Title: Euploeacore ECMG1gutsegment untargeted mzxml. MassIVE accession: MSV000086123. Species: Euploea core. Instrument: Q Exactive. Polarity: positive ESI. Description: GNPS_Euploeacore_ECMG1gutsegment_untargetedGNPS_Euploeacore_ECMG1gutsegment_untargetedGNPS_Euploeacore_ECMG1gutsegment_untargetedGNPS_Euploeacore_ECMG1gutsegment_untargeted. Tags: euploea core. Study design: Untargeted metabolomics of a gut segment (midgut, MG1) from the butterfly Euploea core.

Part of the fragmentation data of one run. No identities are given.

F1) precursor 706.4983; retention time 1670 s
strong (>30%): 495.265 551.328 607.391
medium (5-30%): 184.073 405.720 405.734 439.202 496.270 497.273 553.336 663.452 680.878
weak (<5%): 90.943 405.667 405.686 405.705 601.216 659.212

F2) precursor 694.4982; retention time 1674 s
strong (>30%): 495.265 551.328 607.391
medium (5-30%): 663.453
weak (<5%): 142.890 237.808 264.017 293.363 310.779 407.229 407.246 429.341 439.203 492.338 680.149 680.183

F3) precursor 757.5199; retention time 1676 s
strong (>30%): 97.076 184.073
medium (5-30%): 185.077 299.061 300.061 359.028
weak (<5%): 59.050 86.097 91.058 96.056 114.074 167.055 225.043 239.095 355.069 360.028 416.036 680.196

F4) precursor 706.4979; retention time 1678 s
strong (>30%): 495.266 551.328 607.391
medium (5-30%): 439.203 496.268 552.332 553.336 663.453
weak (<5%): 283.264 304.365 406.457 406.471 406.485 406.501 497.272 609.397 680.439 680.473

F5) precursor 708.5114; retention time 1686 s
strong (>30%): 495.265 551.328 607.391
medium (5-30%): 439.203 663.453
weak (<5%): 65.961 113.876 248.946 407.267 407.291 407.314 407.336 407.353 407.383 436.050 520.308 670.110 679.209

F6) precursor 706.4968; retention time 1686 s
strong (>30%): 495.265 551.328 607.391
medium (5-30%): 408.193 439.202 553.335 663.452 679.598
weak (<5%): 91.007 304.378 408.207 497.271 552.332 609.398 619.506 624.564 656.905 679.566

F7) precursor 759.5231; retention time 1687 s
strong (>30%): 97.076 184.073
medium (5-30%): 185.077 299.062 300.061 359.028
weak (<5%): 59.050 86.097 91.058 96.056 167.055 225.043 239.095 355.070 360.028 361.025 415.037 679.326

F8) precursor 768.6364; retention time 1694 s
strong (>30%): 184.073 222.221 236.237
medium (5-30%): 164.008 208.206 210.222 224.237 240.232 576.571 588.571 590.586 606.582
weak (<5%): 120.966 195.003 250.253 277.320 384.383 627.523

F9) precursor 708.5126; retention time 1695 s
strong (>30%): 495.265 551.328 607.391
medium (5-30%): 439.203 663.453
weak (<5%): 107.035 179.118 207.067 214.141 222.073 294.068 309.699 359.769 420.252 422.880 446.836 495.244 679.284

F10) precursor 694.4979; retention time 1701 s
strong (>30%): 495.265 551.328 607.391
medium (5-30%): 439.202 663.453
weak (<5%): 79.871 109.047 117.127 166.793 192.902 207.195 225.775 406.115 461.160 530.394 546.692 604.257 679.949

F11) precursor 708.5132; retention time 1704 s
strong (>30%): 495.265 551.328 607.391
medium (5-30%): 439.203 663.453
weak (<5%): 407.741 407.776 495.244 663.421 679.188

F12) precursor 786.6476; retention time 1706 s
strong (>30%): 184.073 222.221
medium (5-30%): 124.087 185.076 210.221 236.237 588.571 679.286
weak (<5%): 59.050 167.980 168.863 175.133 186.078 208.206 217.757 217.761 217.766 462.487

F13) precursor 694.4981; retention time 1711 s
strong (>30%): 495.266 551.328 607.391
medium (5-30%): 304.366 311.294 339.325 439.203 663.453
weak (<5%): 64.978 66.893 75.935 82.999 90.974 248.732 352.365 555.338 623.528 679.267

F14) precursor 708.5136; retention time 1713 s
strong (>30%): 495.265 551.328 607.391
medium (5-30%): 439.203 663.453
weak (<5%): 59.961 89.070 123.914 128.915 134.178 265.995 284.951 336.339 385.285 407.502 635.150 680.022 680.051

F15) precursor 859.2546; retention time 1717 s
strong (>30%): 184.073 537.286 563.265 581.276
medium (5-30%): 102.988 405.437 405.491 441.297 535.270 552.272 553.281 564.271 581.454 679.745 679.778 725.327 754.079 823.396

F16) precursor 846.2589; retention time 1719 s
strong (>30%): 184.073
medium (5-30%): 59.050 185.076 186.077 217.772 217.778 217.783 304.364 355.070 405.657 573.488 666.631 679.448 679.486 730.977 788.518
weak (<5%): 625.574 736.898

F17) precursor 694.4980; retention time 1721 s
strong (>30%): 495.265 551.328 607.391
medium (5-30%): 304.377 311.294 339.325 381.308 405.864 439.203 443.279 551.306 663.453
weak (<5%): 51.936 83.010 156.040 188.096 405.811 542.848

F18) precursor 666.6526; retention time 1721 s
strong (>30%): 60.045 264.268 282.279 283.263 300.290 311.294 318.300 650.644
medium (5-30%): 75.910 107.967 330.297 368.388 405.742 405.755 536.120 583.447 632.633 658.730

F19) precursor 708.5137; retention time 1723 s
strong (>30%): 495.265 551.328 607.391
medium (5-30%): 439.203 663.453
weak (<5%): 67.074 73.081 124.020 127.909 152.066 198.925 304.366 406.667 406.685 406.701 406.725 680.247 680.276

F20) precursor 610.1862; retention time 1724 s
strong (>30%): 283.263 355.070
medium (5-30%): 60.045 91.058 114.074 167.055 221.084 239.095 282.279 285.010 299.062 300.290 344.976 354.373 373.080 415.037 418.995 498.275

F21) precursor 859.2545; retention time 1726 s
strong (>30%): 535.270 537.286 552.272 563.265 581.276
medium (5-30%): 117.091 147.117 184.073 283.019 405.745 405.761 509.290 551.264 553.280 566.519 679.398 790.377 851.738

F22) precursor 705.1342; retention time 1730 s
strong (>30%): 184.073 552.332 705.131
medium (5-30%): 116.837 197.241 217.234 231.909 255.813 353.340 400.922 405.655 495.265 496.270 607.390 608.394 671.858 680.602 682.675

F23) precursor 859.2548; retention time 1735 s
strong (>30%): 537.286 552.273 563.265 581.276
medium (5-30%): 184.073 406.456 406.471 406.489 496.161 509.290 535.270 536.278 551.266 553.281 579.260 679.295 679.329 717.692

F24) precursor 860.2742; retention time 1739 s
strong (>30%): 304.378 537.286 538.289 553.277 563.266 564.268 581.276 582.279
medium (5-30%): 146.982 184.074 207.097 405.904 405.917 552.273 554.284 619.469 680.393 733.476

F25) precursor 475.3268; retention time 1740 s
strong (>30%): 475.325
medium (5-30%): 91.058 114.074
weak (<5%): 73.047 79.873 123.941 170.813 175.937 178.046 210.063 217.757 304.377 404.438 404.459 404.476 424.657 458.972 466.734

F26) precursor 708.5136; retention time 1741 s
strong (>30%): 495.266 551.328 607.391 663.453
medium (5-30%): 304.377 405.909 439.203 679.627
weak (<5%): 82.880 118.864 215.233 376.081 405.831 405.879 405.893 582.872 626.115 704.952

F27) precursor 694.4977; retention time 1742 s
strong (>30%): 217.808 495.266 551.328 607.391
medium (5-30%): 201.095 217.802 290.108 311.294 339.326 356.980 405.689 405.743 405.757 433.910 438.225 439.202 659.715 663.453

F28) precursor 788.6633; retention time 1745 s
strong (>30%): 184.073 608.597
medium (5-30%): 59.050 167.980 185.990 224.237 238.253 242.247 256.263 384.383 439.222 504.245 508.278 590.586 745.474
weak (<5%): 126.078 304.377 443.253

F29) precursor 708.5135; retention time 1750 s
strong (>30%): 495.265 551.328 607.391 663.453
medium (5-30%): 406.255 439.203 680.217
weak (<5%): 71.017 90.905 166.801 314.349 363.723 404.005 406.211 406.240 478.137 664.979 680.174

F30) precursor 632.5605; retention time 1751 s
strong (>30%): 215.027 632.558
medium (5-30%): 215.020 283.263 304.377
weak (<5%): 230.069 238.906 314.982 405.746 405.885 405.902 405.920 405.934 427.999 556.342 608.234 612.158 616.252
